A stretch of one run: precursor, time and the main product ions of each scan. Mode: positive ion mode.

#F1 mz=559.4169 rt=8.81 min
559.4140:100
209.1508:21
227.1654:12
265.0679:11
95.0878:10
237.0764:9
133.0992:8
191.1449:8
139.0784:8
263.1304:8

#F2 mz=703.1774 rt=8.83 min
701.4789:100
365.1361:51
687.4813:37
688.4902:19
233.1699:18
423.1303:18
175.1325:18
163.0771:18
291.2121:12
117.0893:12

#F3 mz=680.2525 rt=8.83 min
365.1344:100
337.1030:42
366.1405:26
338.1078:8
367.1371:3
677.4575:2
121.1002:2
309.2722:2
368.1578:2
109.1057:1

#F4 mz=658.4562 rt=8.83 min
658.4560:100
117.0907:10
505.3304:9
311.2839:6
312.2787:6
656.4169:5
223.0539:4
310.2883:4
401.2168:4
397.3759:4

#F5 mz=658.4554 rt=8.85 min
658.4560:100
643.4600:16
150.0626:8
133.0954:8
655.4117:8
161.0961:8
449.2411:8
115.0727:7
656.4546:7
257.0728:6

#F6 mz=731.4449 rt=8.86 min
731.4453:100
337.1053:9
729.4412:5
554.4362:5
572.4503:5
176.1153:4
325.2013:4
323.1837:4
372.2310:4
728.5499:3

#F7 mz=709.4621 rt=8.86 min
709.4580:100
365.1337:100
366.1423:25
357.2583:8
337.1040:8
706.4688:6
706.8167:6
401.2892:5
707.4034:5
707.4658:5

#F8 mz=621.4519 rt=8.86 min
619.4083:100
619.4540:39
357.2641:38
203.1263:36
319.2320:36
229.1393:35
619.3484:34
487.3758:33
411.3575:33
127.1566:32

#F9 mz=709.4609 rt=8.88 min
709.4615:100
365.1350:91
366.1364:26
357.2619:22
707.3956:21
707.4487:13
431.3126:10
401.2857:9
334.1660:8
279.0592:8

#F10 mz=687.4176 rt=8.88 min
687.4186:100
685.4633:7
157.1159:4
394.2701:4
163.1119:4
117.0880:3
235.0948:3
336.1898:3
526.4534:3
262.1074:3

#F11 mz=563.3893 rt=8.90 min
309.2765:100
207.1341:50
310.2814:20
207.0964:16
251.1225:15
165.0877:9
208.1383:9
267.1539:9
249.1435:7
109.1014:5

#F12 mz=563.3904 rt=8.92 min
309.2766:100
207.1346:50
251.1239:16
310.2806:15
207.0979:15
267.1535:10
208.1381:6
249.1438:5
165.0888:4
409.2561:3

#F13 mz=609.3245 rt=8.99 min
609.3217:100
327.2252:96
309.2766:59
553.2617:33
310.2808:25
395.3663:22
328.2305:17
479.2606:16
507.2579:15
554.2612:10

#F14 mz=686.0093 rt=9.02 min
175.1335:100
233.1745:51
117.0902:49
351.0702:28
291.2120:26
425.3158:26
157.1283:24
684.4882:22
215.1633:21
349.2567:20

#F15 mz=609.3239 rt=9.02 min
327.2280:100
609.3224:51
309.2762:32
395.3680:29
479.2577:27
553.2561:19
305.1483:9
310.2790:9
413.3789:8
162.1361:8

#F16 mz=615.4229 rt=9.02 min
615.4237:100
613.4264:19
337.1040:12
284.2619:7
317.1702:6
251.1706:6
599.4291:6
149.1273:6
551.3159:5
612.4082:5

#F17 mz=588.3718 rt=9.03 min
237.0023:100
209.0077:54
255.0124:52
190.9967:23
238.0042:10
165.0175:9
311.0768:7
210.0099:7
192.0025:3
256.0154:3

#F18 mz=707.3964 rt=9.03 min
707.3969:100
365.1364:99
705.3779:48
366.1360:27
337.1018:26
377.3247:14
705.4625:13
239.1589:9
195.1214:7
704.4388:7

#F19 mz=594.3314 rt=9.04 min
537.2632:100
594.3383:63
538.2673:25
463.2026:17
425.2178:16
539.2693:14
297.2760:13
391.2033:11
481.2104:9
591.3832:9

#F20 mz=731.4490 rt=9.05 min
731.4496:100
337.1053:37
729.4706:19
415.2479:13
365.1457:12
729.5274:11
671.4606:10
390.1922:9
728.4711:9
355.1791:9

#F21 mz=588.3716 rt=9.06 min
237.0025:100
255.0105:61
209.0059:33
191.0008:21
238.0035:14
256.0210:11
311.0721:9
165.0190:8
367.1500:6
124.0807:5

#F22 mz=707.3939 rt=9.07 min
365.1342:100
707.3951:86
705.3761:32
337.1015:20
366.1349:17
705.4857:12
377.3315:11
704.4418:10
338.0995:8
447.2916:8

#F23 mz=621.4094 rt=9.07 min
337.1034:100
621.4131:88
313.2324:39
239.0201:25
267.0863:25
323.1552:22
619.4205:21
193.0086:21
338.1088:21
183.1032:18

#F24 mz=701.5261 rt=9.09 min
699.4752:100
175.1325:76
425.1444:68
698.4654:67
117.0919:64
337.1022:53
163.0740:37
367.0634:35
699.9800:35
309.2248:32

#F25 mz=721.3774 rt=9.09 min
721.3761:100
337.1043:22
719.4487:17
133.0864:10
463.1023:10
717.4785:9
718.4673:9
381.2475:9
264.1826:9
389.2505:9

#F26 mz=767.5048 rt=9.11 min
767.5090:100
337.1051:21
283.2639:17
365.1336:17
435.2634:14
449.3115:14
179.1036:13
451.3179:12
209.1146:12
467.3475:12

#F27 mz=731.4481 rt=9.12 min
731.4448:100
729.3937:36
337.1030:34
729.4809:22
728.4937:21
729.5975:18
728.9755:18
729.0135:15
728.4349:14
184.0735:13

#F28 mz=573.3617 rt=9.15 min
257.0271:100
239.0165:27
211.0248:23
183.0283:18
365.1349:13
165.0139:12
337.1013:10
167.0334:9
258.0327:8
571.3358:6

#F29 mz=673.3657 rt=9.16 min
673.3689:100
407.2024:51
617.3076:16
408.2083:7
618.3062:7
487.1777:5
671.4734:5
499.2511:4
163.0737:4
293.0390:4

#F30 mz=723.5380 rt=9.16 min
721.3738:100
117.0891:70
233.1720:65
291.2147:37
723.5422:31
175.1348:30
389.2481:20
331.2335:17
407.3053:17
563.3773:16

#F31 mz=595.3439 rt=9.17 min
595.3438:100
539.2791:19
593.3287:7
465.2090:6
540.2855:4
258.0342:4
257.0312:3
537.2607:3
521.2726:2
493.2814:2

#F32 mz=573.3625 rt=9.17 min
257.0291:100
171.0303:25
183.0288:22
211.0237:19
165.0203:15
258.0311:14
239.0195:11
337.1077:10
243.0120:10
365.1320:8

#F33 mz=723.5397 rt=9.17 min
175.1316:100
542.4389:52
291.2163:42
233.1776:40
117.0902:39
157.1240:31
721.3723:30
389.2556:20
721.4763:17
215.1597:15

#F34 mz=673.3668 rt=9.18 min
673.3666:100
407.2040:39
617.3088:16
408.2083:8
543.2313:7
618.3125:4
487.1707:4
323.0748:4
353.2096:3
337.1025:3

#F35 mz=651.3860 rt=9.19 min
337.1024:100
278.9898:97
338.1062:24
335.0532:18
207.0017:18
297.0005:17
353.0570:10
250.9895:10
263.0662:9
232.9826:8

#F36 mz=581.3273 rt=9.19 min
581.3265:100
479.2574:36
525.2763:21
579.3331:12
171.0239:11
305.1320:11
293.0656:11
481.2703:11
526.2639:11
407.2117:10

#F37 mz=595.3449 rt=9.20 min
593.3298:100
595.3451:77
537.2687:40
538.2728:13
539.2908:11
481.2017:10
463.1974:10
493.2836:6
519.2577:6
437.2136:5

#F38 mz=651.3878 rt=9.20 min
278.9900:100
337.1055:82
335.0510:35
207.0055:27
297.0017:25
409.1223:21
232.9831:21
338.1079:12
279.9924:11
353.0638:10

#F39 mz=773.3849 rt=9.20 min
773.3842:100
184.0774:14
337.0974:12
487.1729:9
771.5507:9
771.4594:9
127.0779:9
770.4935:9
431.1092:8
770.5325:8

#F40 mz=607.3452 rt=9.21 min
607.3489:100
551.2816:25
549.2671:20
605.3296:20
605.3798:14
133.0829:13
277.1805:12
271.0105:10
255.2378:10
161.1341:10

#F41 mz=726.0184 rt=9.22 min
175.1322:100
233.1736:82
117.0909:72
447.2931:39
291.2142:38
157.1203:28
723.4866:24
389.2526:24
621.4219:22
563.3756:21

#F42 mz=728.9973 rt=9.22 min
728.9944:100
291.2143:38
175.1316:38
447.2937:30
563.3773:28
621.4166:24
389.2456:22
233.1713:18
679.4606:17
726.5340:17

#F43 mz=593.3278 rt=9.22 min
593.3267:100
257.0251:93
537.2630:40
258.0277:21
177.1138:19
407.1336:15
465.2040:14
309.2231:13
463.2181:11
165.0188:10

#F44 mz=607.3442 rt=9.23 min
607.3381:100
605.3238:22
551.2810:13
553.2797:10
195.1011:8
479.2523:8
421.1370:7
351.2044:7
477.2072:7
552.2736:7

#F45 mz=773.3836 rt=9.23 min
773.3865:100
184.0713:45
149.0607:16
487.1767:15
771.5504:15
315.0938:14
771.4750:13
769.5311:11
159.1414:11
459.3280:11

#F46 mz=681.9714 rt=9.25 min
679.4021:100
680.4013:66
365.1343:45
337.1048:22
366.1410:11
338.1082:9
401.2173:7
157.1227:6
271.0799:5
203.1285:5

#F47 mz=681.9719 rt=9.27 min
679.4000:100
680.4032:52
365.1328:42
337.1035:16
366.1380:15
401.2106:14
345.1523:9
175.1344:5
200.1211:5
338.1026:5

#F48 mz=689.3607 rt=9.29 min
689.3599:100
479.2585:61
480.2645:35
497.2707:34
687.4987:21
197.0053:18
687.4435:15
423.2000:15
633.2993:13
175.1321:9

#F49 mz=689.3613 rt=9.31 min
689.3630:100
479.2585:52
545.3090:32
687.4927:28
497.2714:26
480.2610:15
423.1969:14
687.4233:13
215.0212:12
498.2776:11

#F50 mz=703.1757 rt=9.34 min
540.4609:100
175.1324:42
541.4616:36
233.1739:34
117.0928:21
137.1076:20
447.2877:20
563.3706:15
679.4562:15
701.3644:15

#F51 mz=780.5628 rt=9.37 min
780.5527:100
184.0741:89
777.4164:36
309.2770:25
215.1332:24
778.4047:20
117.0899:18
737.5049:16
133.0831:13
505.3296:13

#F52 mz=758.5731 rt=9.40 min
184.0741:100
560.4947:72
756.4401:62
117.0895:60
755.5577:58
755.4188:57
447.2964:53
175.1328:45
459.3204:43
243.2035:38

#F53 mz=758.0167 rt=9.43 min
758.0215:100
447.2892:34
215.1445:32
389.2477:25
117.0918:22
186.1245:22
291.2083:21
505.3281:20
184.0766:20
175.1319:20

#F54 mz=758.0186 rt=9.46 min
758.0137:100
233.1732:30
186.1238:26
755.5364:26
505.3329:25
389.2488:23
447.2913:23
157.1215:20
175.1323:17
117.0903:16

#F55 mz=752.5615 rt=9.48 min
175.1329:100
233.1744:88
117.0904:67
291.2170:53
186.1243:37
157.1198:35
389.2466:31
447.2882:28
505.3327:23
679.4600:22

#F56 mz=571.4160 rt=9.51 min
571.4179:100
569.4261:11
190.1030:10
207.0644:8
539.4357:7
141.0899:7
185.0840:7
151.1087:7
181.0453:7
253.1857:7

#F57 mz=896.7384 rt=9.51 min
283.2626:100
896.7432:46
149.0580:17
415.3378:16
894.6344:12
894.2918:11
321.1595:10
337.1004:10
893.6781:10
181.1671:9

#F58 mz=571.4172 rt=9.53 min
571.4185:100
181.0470:13
135.0813:9
149.0972:8
163.0808:7
259.1409:7
225.0761:7
124.9980:7
234.1732:6
221.1517:6

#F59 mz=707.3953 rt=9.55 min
707.3950:100
651.3388:12
365.1330:5
652.3408:5
577.2613:4
296.0101:3
295.0072:3
314.0190:3
438.2848:2
705.3715:2

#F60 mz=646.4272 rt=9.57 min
646.4282:100
586.4050:27
644.4162:20
291.1934:11
587.4128:11
590.4052:9
298.1644:9
223.0988:9
534.2996:8
216.1355:8

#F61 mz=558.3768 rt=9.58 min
254.1389:100
558.3708:82
236.1293:78
388.2470:60
208.1305:37
448.2624:37
190.1225:28
446.2521:27
500.3658:27
197.0828:26

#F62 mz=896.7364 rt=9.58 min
283.2625:100
309.2785:66
896.7354:52
284.2668:34
133.0865:18
310.2820:17
557.4223:14
894.4839:13
894.6221:13
351.2109:13

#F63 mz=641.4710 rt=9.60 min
280.1531:100
298.1653:42
234.1494:34
639.4479:32
262.1410:28
216.1382:28
337.1078:26
317.1715:15
477.3307:13
411.3553:12

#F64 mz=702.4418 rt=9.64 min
295.0071:100
313.0179:83
315.0354:47
297.0222:42
369.0823:28
267.0133:26
249.0013:25
223.0229:19
425.1455:15
296.0110:14

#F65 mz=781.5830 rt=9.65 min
175.1333:100
117.0912:85
291.2162:62
233.1743:58
781.5873:57
184.0750:50
779.4407:46
157.1210:41
505.3353:38
349.2539:37

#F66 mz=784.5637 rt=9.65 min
233.1760:100
175.1307:89
184.0718:78
186.1248:68
291.2131:51
117.0921:49
349.2610:43
679.4609:43
563.3714:40
389.2507:39

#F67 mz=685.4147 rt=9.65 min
297.0259:100
315.0332:86
223.0224:43
295.0058:42
225.0366:25
313.0150:21
316.0338:17
249.0032:17
298.0218:16
267.0112:12

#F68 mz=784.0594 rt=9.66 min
233.1741:100
175.1328:95
117.0917:78
291.2140:62
447.2913:51
389.2505:44
184.0734:40
215.1431:40
186.1240:39
505.3260:36

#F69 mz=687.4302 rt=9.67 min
297.0230:100
315.0340:60
225.0377:24
295.0108:15
371.0952:12
251.0174:12
269.0283:11
316.0327:10
283.0092:10
353.0800:9

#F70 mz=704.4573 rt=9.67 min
315.0331:100
297.0236:76
371.0942:29
295.0075:25
313.0177:19
427.1598:12
267.0130:12
316.0369:12
369.0817:10
251.0179:9

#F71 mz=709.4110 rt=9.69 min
709.4111:100
707.3961:30
653.3492:7
651.3375:5
579.2758:4
654.3488:3
577.2630:2
365.1342:2
297.0252:2
298.0247:2

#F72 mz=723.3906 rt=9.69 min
723.3893:100
667.3271:16
611.2693:7
721.4130:5
668.3294:5
333.0323:3
526.2975:2
612.2605:2
669.3383:1
599.4265:1

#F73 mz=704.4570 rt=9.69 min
297.0231:100
315.0329:89
371.0959:23
295.0083:18
316.0389:16
225.0391:16
249.0032:15
313.0180:11
427.1581:11
651.3361:9

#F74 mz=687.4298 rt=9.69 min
297.0230:100
315.0318:73
225.0370:25
427.1636:12
371.0919:12
251.0173:12
295.0044:10
298.0321:8
189.1108:8
313.0182:8

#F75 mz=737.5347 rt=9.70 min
365.1368:100
599.4248:37
735.4146:30
600.4301:30
175.1346:20
117.0908:19
366.1459:14
663.4919:14
435.2929:13
735.5152:12

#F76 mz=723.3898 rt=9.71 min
723.3903:100
667.3260:18
337.1023:10
611.2731:8
668.3304:8
333.0338:7
721.4116:5
621.3187:3
612.2702:3
424.2032:2

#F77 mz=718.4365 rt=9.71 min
423.1979:100
497.2707:35
323.1457:34
367.1363:34
311.0789:34
283.2605:27
311.0020:25
397.2189:25
295.1568:23
293.0627:22

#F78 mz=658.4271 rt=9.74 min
658.4276:100
292.1516:26
598.4144:20
486.2817:12
310.1597:12
293.1593:10
95.0858:8
291.2351:7
599.4269:7
307.0757:7

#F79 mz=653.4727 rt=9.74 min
337.1049:100
292.1518:81
310.1647:48
246.1481:31
338.1110:17
293.1557:15
228.1398:14
311.1597:9
265.1446:8
280.1687:8

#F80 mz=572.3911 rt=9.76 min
572.3881:100
512.3734:29
266.1395:28
202.1208:20
460.2616:19
400.2426:19
220.1351:12
513.3705:11
230.1188:10
225.0689:10

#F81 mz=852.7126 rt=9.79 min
283.2613:100
852.7084:23
284.2657:19
309.2777:5
175.1475:5
850.5159:5
236.1350:4
165.0952:4
221.1137:4
221.1407:4

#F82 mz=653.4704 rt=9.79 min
337.1025:100
338.1029:17
292.1576:10
310.1622:7
650.3856:6
228.1378:6
295.2030:6
651.4968:5
219.1409:5
145.0976:5

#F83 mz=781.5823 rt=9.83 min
779.4541:100
233.1727:52
175.1316:44
117.0896:37
115.0762:35
231.1605:22
505.3405:19
563.3749:17
779.5554:17
506.3350:16

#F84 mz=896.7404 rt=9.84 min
283.2603:100
309.2761:34
896.7294:32
310.2785:20
186.1281:13
284.2656:12
513.3855:12
893.0687:12
893.6674:11
96.0901:11

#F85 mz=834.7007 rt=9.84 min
309.2769:100
365.1399:21
831.4495:20
311.2851:18
310.2832:16
832.5518:15
115.0758:14
323.0125:11
178.1059:11
184.0705:10

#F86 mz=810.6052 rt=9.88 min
283.2632:100
808.6838:89
175.1325:71
233.1757:53
157.1217:35
291.2122:35
115.0778:31
273.1836:26
349.2532:25
117.0918:24

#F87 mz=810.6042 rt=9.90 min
233.1735:100
808.6821:99
175.1314:82
283.2630:65
117.0925:45
810.5949:30
186.1246:29
563.3734:28
244.1635:28
291.2156:26

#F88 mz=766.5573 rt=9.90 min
283.2618:100
365.1353:80
764.6625:78
763.4554:49
764.4629:32
233.1756:26
203.1228:23
284.7069:20
291.2159:19
284.2590:18

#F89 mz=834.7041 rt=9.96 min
309.2757:100
834.6919:25
310.2819:11
184.0702:11
369.0078:9
735.3945:8
311.2876:6
831.5410:5
337.1080:5
643.4547:5

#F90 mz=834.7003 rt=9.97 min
309.2787:100
834.7017:23
310.2802:22
184.0722:12
311.2939:12
425.0767:10
369.0143:9
113.0586:8
133.0869:8
492.3815:6

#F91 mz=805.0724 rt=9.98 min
175.1325:100
117.0921:48
233.1728:44
283.2603:42
465.3383:26
802.5784:25
407.3032:25
234.1779:24
784.6065:22
367.2708:22

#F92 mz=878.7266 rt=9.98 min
309.2799:100
878.7298:30
310.2820:16
557.4246:12
293.1328:7
353.3087:6
311.2811:6
513.3973:6
249.1130:5
514.3980:5

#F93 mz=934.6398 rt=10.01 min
527.2999:100
693.3644:78
471.2367:65
415.1714:50
637.3010:49
581.2375:45
749.4319:43
638.3098:38
731.4231:37
528.3006:34

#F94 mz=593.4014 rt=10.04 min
593.4027:100
213.0733:29
591.4406:25
591.3934:17
421.2555:16
533.3861:15
335.2126:15
109.1018:12
534.3807:9
397.3822:8

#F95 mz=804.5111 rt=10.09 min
283.2627:100
359.0217:62
341.0112:55
415.0897:35
527.2120:26
133.0884:19
801.0331:19
115.0765:17
801.5516:17
471.1472:16

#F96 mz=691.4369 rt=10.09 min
691.4387:100
688.4714:42
251.0903:33
689.4772:25
269.1036:20
631.4130:16
689.5358:15
632.4432:12
187.0751:8
252.0951:8

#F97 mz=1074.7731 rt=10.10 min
1074.7798:100
1072.2928:51
1071.7826:36
175.1302:32
117.0918:26
291.2166:23
621.4370:21
157.1213:20
1072.7827:19
444.8299:15

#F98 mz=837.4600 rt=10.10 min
837.4584:100
309.2780:43
835.4772:21
310.2823:10
311.2837:6
175.1311:5
157.1203:4
834.6912:4
309.2410:4
835.6414:4

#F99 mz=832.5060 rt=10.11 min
309.2780:100
537.2666:40
639.3395:22
310.2828:15
640.3392:14
481.2053:14
367.0294:13
335.1462:11
351.0635:11
830.5986:10

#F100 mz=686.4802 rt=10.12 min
269.1011:100
251.0901:58
308.1491:39
233.0791:24
325.1609:10
309.1469:8
307.1513:8
629.4501:8
270.1035:8
683.5692:7

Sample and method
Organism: Homo sapiens
Acquired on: maXis
Study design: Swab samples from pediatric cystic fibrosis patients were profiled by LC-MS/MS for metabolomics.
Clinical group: pediatric cystic fibrosis
Method: maXis LC-MS/MS
Project: Pediatric CF samples
